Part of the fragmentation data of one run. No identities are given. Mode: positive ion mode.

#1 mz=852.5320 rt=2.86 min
850.4960 <100>

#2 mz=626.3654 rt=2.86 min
624.0341 <37>
623.0328 <100>
622.0291 <5>
560.0302 <3>
559.0195 <5>
542.0154 <5>
541.0114 <13>
540.0109 <3>
478.9909 <4>
477.9924 <3>
476.9980 <3>
188.1049 <3>
177.1150 <5>
133.0872 <8>

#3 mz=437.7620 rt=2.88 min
399.3538 <12>
398.3394 <100>
380.3390 <23>
337.2060 <18>
289.1689 <12>
238.0329 <10>
232.0705 <11>
215.1840 <13>
102.0958 <11>
98.0966 <21>

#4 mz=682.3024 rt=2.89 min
624.2169 <3>
623.2161 <6>
403.1370 <3>
222.0866 <13>
221.0830 <100>
208.0709 <3>
207.0672 <34>
179.0727 <11>
177.0576 <4>
175.0431 <4>
147.0452 <8>

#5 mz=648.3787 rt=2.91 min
646.8564 <15>
646.3603 <27>
645.8582 <79>
645.3619 <60>
283.1753 <20>
232.1326 <20>
221.1380 <25>
188.1036 <18>
177.1139 <100>
175.0966 <14>
166.0929 <32>
144.0800 <47>
133.0869 <95>
89.0621 <16>

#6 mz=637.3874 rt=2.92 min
602.0261 <13>
569.3146 <7>
523.2774 <7>
479.2581 <10>
287.1505 <9>
283.1771 <12>
221.1427 <17>
199.0970 <7>
178.1182 <12>
177.1146 <69>
144.0815 <9>
133.0882 <100>
89.0608 <22>
87.0441 <6>

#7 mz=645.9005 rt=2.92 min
644.0182 <42>
309.1969 <10>
283.1782 <23>
243.1276 <10>
222.1469 <11>
221.1415 <36>
210.1181 <18>
199.0979 <13>
188.1052 <26>
177.1133 <69>
166.0932 <41>
144.0793 <25>
133.0883 <100>
89.0617 <29>

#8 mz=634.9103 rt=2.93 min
633.3810 <8>
331.1750 <11>
283.1755 <9>
265.1652 <8>
239.1579 <8>
221.1395 <25>
188.1088 <9>
178.1199 <7>
177.1149 <89>
175.1010 <11>
134.0952 <13>
133.0879 <100>
89.0615 <32>
87.0394 <8>

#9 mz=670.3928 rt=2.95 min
668.3641 <14>
667.8560 <22>
667.3757 <35>
622.0324 <29>
602.0163 <26>
283.1765 <21>
239.1503 <18>
221.1428 <31>
210.1195 <16>
188.1038 <19>
177.1145 <82>
166.0950 <32>
134.0917 <29>
133.0879 <100>

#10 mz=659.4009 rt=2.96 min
655.3496 <9>
602.0223 <12>
525.2876 <9>
283.1794 <23>
265.1672 <8>
221.1421 <43>
188.1052 <8>
178.1174 <10>
177.1144 <100>
144.0801 <16>
133.0876 <83>
131.0719 <8>
89.0616 <16>
87.0458 <8>

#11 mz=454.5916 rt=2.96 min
452.9138 <40>
409.1738 <29>
321.1274 <33>
277.0991 <76>
251.0818 <100>
233.0716 <38>
218.1012 <22>
207.0579 <73>
196.0907 <31>
181.0419 <24>
179.0045 <22>
177.1153 <34>
133.0878 <48>
89.0591 <20>

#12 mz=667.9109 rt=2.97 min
657.3762 <8>
622.0290 <22>
611.3239 <9>
595.3372 <8>
331.1776 <7>
283.1806 <14>
221.1407 <19>
188.1051 <24>
177.1142 <54>
166.0927 <23>
144.0800 <40>
133.0880 <100>
89.0621 <21>
87.0457 <7>

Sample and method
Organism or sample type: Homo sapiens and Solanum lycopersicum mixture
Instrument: maXis
Run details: material: mixture of human serum (NIST SRM 1950), human fecal extracts and tomato seedling extract; serum percent: 50; extract: 70/30 methanol/water, SPE Oasis HLB
Project: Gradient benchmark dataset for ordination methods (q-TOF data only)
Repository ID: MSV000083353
